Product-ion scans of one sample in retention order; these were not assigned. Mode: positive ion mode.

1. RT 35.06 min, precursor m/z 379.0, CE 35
ProductMz Abundance
310.0     28
311.0     100

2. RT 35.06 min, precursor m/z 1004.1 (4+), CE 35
ProductMz Abundance
478.9     17
582.6     31
827.3     15
1048.0    100
1093.0    74

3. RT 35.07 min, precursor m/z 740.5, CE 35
ProductMz Abundance
598.8     5
599.5     100

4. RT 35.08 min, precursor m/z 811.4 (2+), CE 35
ProductMz Abundance
666.4     18
680.2     51
680.9     19
722.8     14
723.5     4
727.9     7
736.7     100
737.5     34
788.4     23
793.2     4
793.8     6
794.6     3
1065.5    4
1066.5    7
1164.5    8
1165.5    18
1166.5    7
1221.6    4
1222.6    9
1223.6    4

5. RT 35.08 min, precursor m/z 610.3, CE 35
ProductMz Abundance
174.3     4
195.1     14
196.1     6
236.2     7
237.2     4
365.1     7
366.2     15
368.2     7
369.3     10
397.2     58
398.2     99
435.2     3
436.2     8
437.1     8
448.2     60
449.3     100
577.3     6
578.3     31
592.2     5
593.3     4

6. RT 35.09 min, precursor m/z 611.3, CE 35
ProductMz Abundance
195.0     14
196.1     8
236.2     8
237.1     5
365.2     7
366.2     11
367.2     10
368.3     5
369.3     8
370.3     7
397.2     33
398.2     66
399.2     72
436.2     4
437.3     9
438.3     11
448.2     22
449.2     77
450.2     100
578.3     5
579.3     38
593.2     6

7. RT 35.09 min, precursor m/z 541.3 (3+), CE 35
ProductMz Abundance
491.3     12
497.7     4
509.8     9
525.7     4
680.0     5
736.5     100

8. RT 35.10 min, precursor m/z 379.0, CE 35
ProductMz Abundance
310.0     34
311.0     100

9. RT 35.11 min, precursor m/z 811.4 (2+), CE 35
ProductMz Abundance
665.9     8
666.6     12
680.1     52
680.9     19
722.9     14
728.0     8
736.8     100
737.4     27
788.4     13
789.1     7
793.3     6
794.0     9
995.5     4
1065.6    4
1066.5    7
1164.5    7
1165.4    20
1166.5    6
1222.6    8

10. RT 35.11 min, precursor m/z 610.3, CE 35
ProductMz Abundance
174.1     3
195.1     14
196.2     6
236.2     8
237.3     4
365.2     9
366.2     12
368.2     8
369.2     7
397.3     67
398.2     96
436.2     10
437.1     12
448.2     69
449.2     100
577.3     6
578.2     40
592.3     3
593.3     4

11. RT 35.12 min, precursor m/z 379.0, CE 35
ProductMz Abundance
310.0     29
311.0     100

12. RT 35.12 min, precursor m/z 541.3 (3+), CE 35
ProductMz Abundance
491.3     15
497.7     5
509.6     9
525.7     4
680.0     7
736.5     100
737.4     4

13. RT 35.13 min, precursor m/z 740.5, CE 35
ProductMz Abundance
599.4     100

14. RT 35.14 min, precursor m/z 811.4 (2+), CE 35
ProductMz Abundance
665.9     6
666.6     16
680.2     60
681.1     15
722.8     13
723.4     4
727.8     5
736.8     100
737.4     28
788.3     16
789.1     7
793.8     8
995.4     6
1065.5    5
1066.5    7
1164.5    8
1165.5    19
1166.5    6
1221.5    4
1222.5    7

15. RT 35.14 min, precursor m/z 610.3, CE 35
ProductMz Abundance
174.2     4
195.2     21
196.2     5
224.3     5
236.1     10
237.3     6
365.3     13
366.2     14
368.2     14
369.2     11
397.2     90
398.2     94
434.1     3
435.4     3
436.2     14
437.2     10
448.2     100
449.2     96
577.3     17
578.2     34
592.4     6

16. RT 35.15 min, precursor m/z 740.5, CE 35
ProductMz Abundance
599.4     100

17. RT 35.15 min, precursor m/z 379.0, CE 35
ProductMz Abundance
310.0     33
311.0     100

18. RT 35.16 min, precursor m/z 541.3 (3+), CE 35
ProductMz Abundance
491.3     15
497.8     5
509.6     9
525.6     4
680.0     6
736.5     100

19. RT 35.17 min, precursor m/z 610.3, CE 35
ProductMz Abundance
195.2     18
196.1     9
236.2     7
237.2     6
365.2     7
366.2     12
368.2     9
369.3     11
397.3     67
398.2     96
436.0     13
437.2     14
448.2     60
449.2     100
577.3     6
578.3     30
592.3     4
593.3     3

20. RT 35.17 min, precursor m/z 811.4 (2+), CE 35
ProductMz Abundance
666.2     12
680.2     40
681.0     12
722.8     10
723.6     5
728.1     6
736.9     100
737.9     4
788.5     16
793.6     11
995.4     4
1065.4    3
1066.4    7
1164.5    5
1165.5    18
1166.5    5
1222.6    6

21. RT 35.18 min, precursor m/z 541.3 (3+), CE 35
ProductMz Abundance
491.3     11
497.8     5
509.7     8
525.6     5
680.0     5
736.5     100

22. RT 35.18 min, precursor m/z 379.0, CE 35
ProductMz Abundance
310.0     32
311.0     100

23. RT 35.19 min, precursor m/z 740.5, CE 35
ProductMz Abundance
599.4     100

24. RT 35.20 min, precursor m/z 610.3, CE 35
ProductMz Abundance
195.1     16
196.2     5
224.1     3
236.2     8
237.3     3
349.2     3
365.2     7
366.2     14
368.2     9
369.2     11
397.3     64
398.2     93
435.2     3
436.2     10
437.2     16
448.2     67
449.3     100
577.3     7
578.3     39
592.4     4

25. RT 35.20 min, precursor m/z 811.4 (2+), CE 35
ProductMz Abundance
666.2     11
667.0     3
680.4     47
722.8     9
728.0     5
737.0     100
788.5     15
793.6     8
1066.4    5
1164.4    5
1165.6    16
1166.6    4
1222.6    7

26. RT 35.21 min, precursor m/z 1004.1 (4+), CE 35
ProductMz Abundance
469.4     30
571.0     22
688.1     9
700.8     11
710.3     49
741.0     13
824.0     32
842.4     14
897.0     20
908.2     65
950.6     80
958.5     32
975.6     34
985.0     45
986.7     15
1065.5    20
1084.7    28
1100.5    100
1113.5    37
1170.7    15
1206.1    43
1502.6    29

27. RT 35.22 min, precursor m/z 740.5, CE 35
ProductMz Abundance
599.4     100

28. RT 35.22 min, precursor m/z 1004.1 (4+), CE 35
ProductMz Abundance
478.4     74
556.2     55
763.4     37
858.2     69
980.7     95
1404.7    100

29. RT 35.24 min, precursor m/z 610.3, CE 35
ProductMz Abundance
192.2     3
195.2     19
196.2     3
236.2     8
237.3     4
365.2     12
366.2     13
368.2     11
369.3     7
397.2     91
398.2     86
413.2     3
434.2     3
435.4     3
436.2     14
437.2     11
448.2     100
449.2     80
577.2     17
578.2     27
592.2     3
593.3     3

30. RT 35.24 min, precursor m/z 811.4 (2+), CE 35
ProductMz Abundance
666.3     13
666.9     5
680.2     46
680.9     12
722.4     4
723.1     13
728.1     6
736.8     100
737.5     25
788.5     23
793.3     5
794.0     6
1066.5    7
1164.4    8
1165.5    16
1166.5    4
1222.5    7

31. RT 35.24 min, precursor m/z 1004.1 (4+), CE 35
ProductMz Abundance
465.2     34
810.7     28
888.7     9
960.6     100
981.4     20
1242.0    26

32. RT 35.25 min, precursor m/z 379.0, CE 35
ProductMz Abundance
310.0     32
310.9     100

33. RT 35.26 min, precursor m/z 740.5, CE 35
ProductMz Abundance
599.4     100

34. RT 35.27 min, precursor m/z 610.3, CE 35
ProductMz Abundance
195.1     17
196.2     5
236.3     5
337.3     4
365.3     6
366.2     13
368.2     7
369.2     8
397.2     48
398.3     94
435.4     5
436.3     9
437.3     8
448.2     51
449.2     100
577.3     5
578.3     34
592.2     7

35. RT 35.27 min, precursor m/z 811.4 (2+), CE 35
ProductMz Abundance
666.2     20
666.9     5
680.2     60
681.0     18
722.8     17
727.7     4
728.4     6
736.7     100
737.5     35
788.1     5
788.7     29
793.5     13
794.4     5
802.0     4
995.4     4
1065.4    7
1066.5    7
1164.6    11
1165.5    21
1166.7    9
1221.6    4
1222.5    10

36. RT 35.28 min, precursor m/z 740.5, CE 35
ProductMz Abundance
599.4     100

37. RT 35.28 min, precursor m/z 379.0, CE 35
ProductMz Abundance
310.0     33
310.9     100

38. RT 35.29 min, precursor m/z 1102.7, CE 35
ProductMz Abundance
340.1     5
392.2     7
485.2     23
486.3     22
505.2     6
599.1     5
608.3     5
633.5     6
647.1     24
648.2     36
665.2     81
666.2     100
745.5     7
860.4     7
892.1     10
893.4     9
971.6     6
988.6     6
989.6     5
1044.2    27
1074.7    7
1084.5    58

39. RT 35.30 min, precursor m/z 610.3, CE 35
ProductMz Abundance
195.1     13
196.2     4
236.1     5
365.2     9
366.2     13
368.3     7
369.3     9
397.3     52
398.3     100
435.2     4
436.3     9
437.3     11
448.2     52
449.3     92
578.3     32
592.3     5

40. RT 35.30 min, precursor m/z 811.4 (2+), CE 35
ProductMz Abundance
666.2     9
680.2     42
681.0     15
722.8     12
728.1     5
736.4     12
737.0     100
737.9     3
788.5     15
793.5     10
995.4     4
1065.6    3
1066.5    5
1164.5    4
1165.5    14
1166.6    5
1222.5    7
1223.5    3

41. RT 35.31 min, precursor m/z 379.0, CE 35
ProductMz Abundance
310.0     31
311.0     100

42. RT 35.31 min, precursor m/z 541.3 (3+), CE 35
ProductMz Abundance
491.4     9
497.9     5
509.7     8
525.6     6
680.4     3
736.5     100

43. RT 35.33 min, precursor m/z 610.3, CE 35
ProductMz Abundance
174.1     3
195.2     18
196.2     5
236.2     9
237.2     4
365.2     9
366.2     14
367.3     3
368.2     6
369.2     11
397.2     44
398.3     100
414.3     3
436.2     7
437.2     12
448.2     45
449.3     100
578.3     42
592.3     4
593.2     3

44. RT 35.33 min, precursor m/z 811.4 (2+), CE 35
ProductMz Abundance
666.2     15
666.9     4
680.2     50
681.0     17
722.8     11
727.8     6
728.7     5
736.3     22
737.0     100
738.0     4
788.5     20
793.7     11
995.4     3
1065.5    5
1066.5    6
1164.7    11
1165.5    17
1166.5    6
1221.5    3
1222.4    6
1223.5    4

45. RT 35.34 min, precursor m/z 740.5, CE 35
ProductMz Abundance
599.4     100

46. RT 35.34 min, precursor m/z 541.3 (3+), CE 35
ProductMz Abundance
491.3     12
497.7     3
509.7     11
525.6     6
680.1     6
736.5     100

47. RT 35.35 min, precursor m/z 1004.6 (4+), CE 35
ProductMz Abundance
310.5     6
451.0     23
468.9     23
568.3     17
766.4     100
786.4     11
872.7     58
883.5     41
907.7     18
945.0     39
958.2     5
1049.6    10
1051.0    33
1054.7    23
1118.3    32
1136.5    69
1242.5    24
1533.1    17
1777.9    20

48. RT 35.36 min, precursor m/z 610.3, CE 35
ProductMz Abundance
195.1     15
196.2     5
236.2     7
237.2     3
365.2     6
366.3     13
368.2     3
369.3     9
397.2     40
398.2     97
435.2     4
436.1     7
437.1     10
448.2     45
449.2     100
577.7     4
578.4     32
592.2     4
593.3     4

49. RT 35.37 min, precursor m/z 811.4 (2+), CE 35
ProductMz Abundance
666.4     19
679.7     13
680.5     66
722.9     20
727.7     4
728.4     5
736.7     100
737.4     43
738.0     4
788.5     27
793.3     7
794.0     10
801.8     3
995.6     4
1065.5    6
1066.5    7
1067.5    3
1164.6    9
1165.6    23
1166.6    6
1221.4    3
1222.6    10

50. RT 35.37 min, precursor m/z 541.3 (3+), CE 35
ProductMz Abundance
491.3     13
497.7     3
509.6     10
525.4     6
680.0     7
736.5     100

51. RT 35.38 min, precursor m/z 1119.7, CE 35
ProductMz Abundance
500.3     10
803.8     14
811.4     32
829.4     90
901.2     100
938.5     45

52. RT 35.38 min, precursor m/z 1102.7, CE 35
ProductMz Abundance
339.0     12
340.0     4
485.2     10
486.3     26
487.3     4
504.2     5
505.3     5
537.3     4
598.3     4
599.5     4
608.2     6
647.3     12
648.2     16
665.3     45
666.2     100
874.4     4
892.3     8
893.1     4
971.4     10
1044.3    22
1084.1    8
1084.7    37

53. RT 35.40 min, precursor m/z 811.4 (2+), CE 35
ProductMz Abundance
308.2     4
665.8     6
666.4     15
671.6     4
680.2     57
681.0     15
722.9     21
728.0     8
736.7     100
737.4     37
788.3     16
788.9     9
793.5     13
801.8     4
995.4     5
1065.5    6
1066.5    8
1164.6    10
1165.5    18
1166.5    6
1221.7    4
1222.6    9

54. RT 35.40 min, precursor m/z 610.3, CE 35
ProductMz Abundance
195.1     17
196.2     5
224.2     3
236.2     8
237.3     4
365.2     7
366.2     14
368.1     7
369.3     8
397.3     57
398.3     93
436.1     9
437.1     11
448.2     62
449.2     100
577.4     7
578.3     32
592.0     3
593.3     4

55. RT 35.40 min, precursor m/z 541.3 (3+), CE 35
ProductMz Abundance
491.3     11
497.7     3
509.6     9
525.6     4
679.8     3
736.5     100
737.4     3

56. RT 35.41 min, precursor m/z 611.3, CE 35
ProductMz Abundance
195.2     17
196.3     9
236.2     8
237.3     8
365.3     8
366.3     11
367.2     15
368.2     7
369.1     10
370.2     16
397.2     39
398.2     72
399.2     90
436.3     6
437.2     12
438.2     11
448.4     28
449.2     78
450.2     100
578.4     10
579.3     36
593.4     7

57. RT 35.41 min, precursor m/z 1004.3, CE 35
ProductMz Abundance
636.4     26
660.2     45
826.5     64
828.1     100
888.3     14
957.2     47

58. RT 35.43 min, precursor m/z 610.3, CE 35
ProductMz Abundance
195.2     15
196.2     5
236.2     5
237.3     4
365.2     7
366.3     13
368.2     5
369.3     7
397.3     52
398.3     88
414.2     3
435.3     4
436.2     9
437.2     9
448.2     48
449.2     100
577.2     6
578.4     33
592.2     3
593.2     4

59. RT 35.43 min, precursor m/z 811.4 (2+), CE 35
ProductMz Abundance
308.1     3
666.4     17
680.4     60
722.7     13
728.1     4
736.8     100
737.5     26
788.5     18
793.6     11
995.5     3
1065.5    4
1066.5    8
1164.6    10
1165.6    18
1166.5    5
1221.6    3
1222.6    10

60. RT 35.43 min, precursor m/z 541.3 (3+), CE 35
ProductMz Abundance
491.3     11
497.8     4
509.6     9
525.7     5
736.5     100

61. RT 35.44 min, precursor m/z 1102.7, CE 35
ProductMz Abundance
339.1     10
340.3     6
485.3     12
486.2     13
487.2     6
537.2     5
599.4     8
607.1     9
608.2     8
647.4     25
648.2     32
665.4     68
666.3     100
746.2     7
874.5     6
892.5     12
893.4     8
971.5     6
989.5     10
1044.3    31
1074.5    12
1084.5    50

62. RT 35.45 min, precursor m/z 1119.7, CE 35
ProductMz Abundance
486.1     44
573.4     50
771.2     95
775.8     38
829.8     61
857.7     100
872.2     64
1057.2    70

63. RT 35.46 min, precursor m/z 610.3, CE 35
ProductMz Abundance
195.1     16
196.2     6
236.3     6
337.3     3
365.3     6
366.3     13
368.3     6
369.3     10
397.2     37
398.2     90
436.3     8
437.2     9
448.2     46
449.2     100
577.8     8
578.4     27
592.4     4

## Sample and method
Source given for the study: Spinacia oleracea
MS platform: LTQ-FT (Thermo Fisher Scientific)
Run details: organism: Spinacia oleracea; tissue: leaf; cultivar: Nihon
Title: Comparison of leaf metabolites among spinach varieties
